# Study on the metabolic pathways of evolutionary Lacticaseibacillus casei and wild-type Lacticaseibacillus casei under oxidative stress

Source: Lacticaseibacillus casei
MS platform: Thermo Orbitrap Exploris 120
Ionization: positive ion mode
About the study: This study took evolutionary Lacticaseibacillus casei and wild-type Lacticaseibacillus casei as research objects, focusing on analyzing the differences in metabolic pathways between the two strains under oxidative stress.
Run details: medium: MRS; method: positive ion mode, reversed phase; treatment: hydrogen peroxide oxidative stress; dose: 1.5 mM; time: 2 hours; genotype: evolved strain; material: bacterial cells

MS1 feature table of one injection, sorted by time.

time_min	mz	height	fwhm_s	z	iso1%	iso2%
1.09	329.193	3.6e6	2	-	-	-
1.09	159.113	3.4e6	2	-	-	-
1.09	320.182	3.1e6	2	-	-	-
1.09	317.218	2.7e6	2	-	-	-
1.09	646.268	2.1e6	2	-	-	-
1.09	100.076	1.4e7	4	-	-	-
1.09	577.246	1.3e7	2	1	24	6
1.09	402.198	9.2e6	2	1	18	-
1.09	364.065	8.9e6	2	1	10	-
1.09	428.262	8.8e6	2	1	18	-
1.09	107.599	7.9e6	1	-	-	-
1.09	209.128	7.6e6	2	-	-	-
1.09	270.156	6.3e6	2	-	-	-
1.09	334.677	6.0e6	2	2	33	-
1.09	171.076	5.7e6	2	-	-	-
1.09	348.176	5.2e6	2	-	-	-
1.09	289.151	5.1e6	2	-	-	-
1.09	327.166	4.9e6	2	-	-	-
1.09	388.207	4.2e6	2	-	-	-
1.09	388.183	4.1e6	2	-	-	-
1.09	329.182	3.4e6	2	-	-	-
1.09	175.087	3.0e6	2	-	-	-
1.09	381.187	2.7e6	2	-	-	-
1.09	631.269	2.5e6	3	-	-	-
1.09	338.137	2.2e6	2	-	-	-
1.09	746.313	2.0e6	3	2	70	-
1.09	345.213	1.9e6	1	-	-	-
1.09	310.149	1.9e6	2	-	-	-
1.09	243.097	1.2e7	2	1	15	-
1.09	290.171	9.5e6	2	1	14	-
1.09	345.177	7.3e6	3	1	14	-
1.09	422.250	6.1e6	5	1	22	-
1.09	357.177	6.1e6	2	1	15	-
1.09	202.623	5.4e6	2	-	-	-
1.09	296.160	4.9e6	2	-	-	-
1.09	181.126	3.7e6	2	-	-	-
1.09	130.602	3.0e6	2	-	-	-
1.09	351.176	2.5e6	2	-	-	-
1.09	179.620	2.3e6	2	-	-	-
1.09	553.001	2.3e6	2	-	-	-
1.09	376.171	2.1e6	1	-	-	-
1.10	434.717	6.1e6	2	2	31	-
1.10	311.124	5.8e6	2	-	-	-
1.10	479.222	2.0e6	3	-	-	-
1.10	406.206	1.1e7	2	2	33	-
1.10	276.155	1.0e7	3	1	13	-
1.10	414.198	9.8e6	2	1	23	-
1.10	450.712	2.8e6	2	2	42	-
1.10	374.192	2.1e6	2	-	-	-
1.11	209.636	4.1e6	2	-	-	-
1.11	561.252	3.1e6	3	-	-	-
1.11	143.081	2.8e6	3	-	-	-
1.11	494.236	2.0e6	1	-	-	-
1.11	641.336	7.9e6	2	1	37	-
1.11	552.180	5.2e6	2	-	-	-
1.11	607.773	4.9e6	3	2	68	-
1.11	355.197	2.9e6	2	-	-	-
1.11	562.234	2.5e6	3	1	31	-
1.11	544.237	2.3e6	4	-	-	-
1.12	138.091	1.4e7	2	1	10	-
1.12	537.168	1.4e7	1	1	28	-
1.12	272.160	8.7e6	2	1	11	-
1.12	400.182	8.7e6	2	-	-	-
1.12	89.507	8.6e6	1	-	-	-
1.12	406.172	6.4e6	1	1	19	-
1.12	443.188	5.6e6	1	1	20	-
1.12	157.097	5.4e6	3	-	-	-
1.12	337.160	4.8e6	4	-	-	-
1.12	495.266	3.6e6	2	-	-	-
1.12	262.140	3.0e6	3	-	-	-
1.12	87.093	2.2e6	2	-	-	-
1.12	304.187	2.1e6	2	-	-	-
1.12	487.214	1.9e6	6	-	-	-
1.12	359.171	3.3e6	3	2	34	-
1.13	248.137	4.4e6	2	2	24	-
1.13	392.203	3.3e6	3	2	43	-
1.13	201.626	2.9e6	2	-	-	-
1.13	320.181	2.9e6	3	-	-	-
1.13	682.363	2.2e6	3	1	32	-
1.14	347.192	8.1e6	2	1	18	-
1.14	213.980	3.5e6	1	-	-	-
1.14	215.102	2.2e6	3	-	-	-
1.15	264.660	1.4e7	2	2	23	-
1.15	98.512	1.0e7	2	-	-	-
1.15	110.020	6.1e6	3	-	-	-
1.15	219.111	5.4e6	2	2	23	-
1.15	317.182	5.1e6	2	1	13	-
1.15	288.203	4.7e6	2	1	14	-
1.15	132.066	4.3e6	2	-	-	-
1.15	286.151	4.1e6	2	1	17	-
1.15	364.161	3.8e6	2	-	-	-
1.15	687.294	3.2e6	3	1	40	-
1.15	228.116	2.9e6	2	-	-	-
1.15	183.610	2.9e6	3	-	-	-
1.15	408.234	2.5e6	2	-	-	-
1.15	188.115	2.3e6	2	-	-	-
1.15	260.160	1.3e7	2	1	18	-
1.15	201.087	1.3e7	2	1	12	-
1.15	159.113	8.4e6	2	2	20	-
1.15	374.690	8.3e6	2	2	56	-
1.15	290.171	6.0e6	2	-	-	-
1.15	317.218	4.2e6	2	-	-	-
1.15	237.134	3.4e6	2	-	-	-
1.15	528.314	3.3e6	3	1	28	-
1.15	253.118	2.3e6	2	-	-	-
1.16	230.113	1.1e7	2	1	8	-
1.16	358.682	4.4e6	2	2	34	-
1.16	393.179	2.9e6	2	-	-	-
1.16	342.176	2.6e6	3	-	-	-
1.16	248.149	2.5e6	2	-	-	-
1.16	290.134	2.4e6	4	-	-	-
1.16	230.138	1.9e6	3	-	-	-
1.16	332.182	5.4e6	2	-	-	-
1.16	456.207	3.8e6	3	-	-	-
1.16	314.158	3.6e6	2	-	-	-
1.16	258.133	2.3e6	3	-	-	-
1.16	100.076	1.0e7	4	1	8	-
1.16	348.176	2.6e6	2	-	-	-
1.16	386.203	2.1e6	3	-	-	-
1.17	343.198	4.7e6	2	1	26	-
1.17	264.144	2.6e6	3	-	-	-
1.18	625.341	3.1e6	3	1	41	-
1.18	363.121	2.0e6	2	-	-	-
1.18	292.165	4.0e6	3	1	31	-
1.18	448.210	3.8e6	2	-	-	-
1.18	578.297	2.8e6	2	-	-	-
1.18	447.202	2.3e6	2	-	-	-
1.19	389.203	4.0e6	3	-	-	-
1.19	190.107	3.6e6	4	-	-	-
1.19	487.251	2.9e6	2	-	-	-
1.20	228.170	8.4e6	3	1	11	-
1.20	313.174	6.2e6	3	2	35	-
1.20	301.129	3.8e6	3	-	-	-
1.20	232.026	2.3e6	3	-	-	-
1.20	250.153	1.9e6	2	-	-	-
1.20	306.166	3.6e6	3	-	-	-
1.21	767.404	3.3e6	4	1	33	-
1.21	174.118	2.3e6	3	-	-	-
1.21	312.120	2.1e6	3	-	-	-
1.21	361.172	7.7e6	3	1	21	-
1.21	199.107	5.1e6	3	-	-	-
1.22	333.176	2.9e6	4	-	-	-
1.22	599.278	2.0e6	5	-	-	-
1.22	232.129	6.4e6	3	1	9	-
1.22	132.097	5.4e6	1	-	-	-
1.22	233.113	4.9e6	3	1	17	-
1.22	320.145	2.8e6	3	-	-	-
1.23	573.251	4.6e6	4	1	34	-
1.23	205.118	3.9e6	3	-	-	-
1.23	230.113	1.3e7	3	1	9	3
1.23	219.134	2.9e6	3	-	-	-
1.23	127.050	2.7e6	2	-	-	-
1.23	98.984	2.3e6	25	-	-	-
1.23	615.273	2.1e6	3	-	-	-
1.24	473.715	9.5e6	3	2	52	-
1.24	383.204	4.8e6	3	-	-	-
1.24	290.171	6.8e6	3	1	14	-
1.24	222.644	3.1e6	2	-	-	-
1.24	334.179	2.2e6	3	2	34	-
1.24	321.172	2.0e6	13	2	47	-
1.24	430.198	4.6e6	3	2	32	-
1.24	173.128	3.7e6	2	-	-	-
1.24	542.257	3.2e6	4	1	23	-
1.24	348.176	2.8e6	3	-	-	-
1.25	427.709	1.3e7	4	2	40	-
1.25	568.272	5.1e6	6	1	34	-
1.25	345.249	3.7e6	3	1	23	-
1.25	347.192	3.4e6	3	1	16	-
1.25	487.215	3.0e6	7	1	27	-
1.25	284.640	2.9e6	4	-	-	-
1.26	146.081	3.8e6	3	-	-	-
1.26	423.196	2.9e6	3	-	-	-
1.26	262.140	2.6e6	3	-	-	-
1.26	428.713	2.2e6	4	-	-	-
1.27	212.103	1.1e7	4	1	15	-
1.27	485.235	5.4e6	4	1	24	-
1.27	246.206	5.3e6	3	1	14	-
1.27	558.252	4.8e6	4	1	25	-
1.27	371.156	3.0e6	4	1	15	-
1.27	90.055	5.5e6	27	-	-	-
1.28	274.176	1.1e7	3	1	13	-
1.28	332.182	9.6e6	3	1	13	-
1.28	296.033	9.5e6	3	1	10	-
1.28	246.145	7.3e6	3	1	10	-
1.28	264.144	4.1e6	4	1	18	-
1.28	187.108	2.8e6	3	-	-	-
1.28	320.182	2.8e6	3	1	28	-
1.28	255.006	2.7e6	3	-	-	-
1.28	341.182	2.6e6	3	-	-	-
1.28	300.004	2.4e6	3	-	-	-
1.28	260.160	3.8e6	4	1	20	-
1.28	331.198	3.5e6	3	1	15	-
1.29	318.166	5.5e6	3	1	17	-
1.29	366.177	1.9e6	3	-	-	-
1.29	276.155	7.5e6	5	-	-	-
1.31	371.240	2.6e6	3	1	17	-
1.31	282.191	3.6e6	3	1	15	-
1.31	168.123	2.0e6	3	-	-	-
1.31	436.690	1.9e6	7	2	55	-
1.32	190.107	1.3e7	4	1	12	-
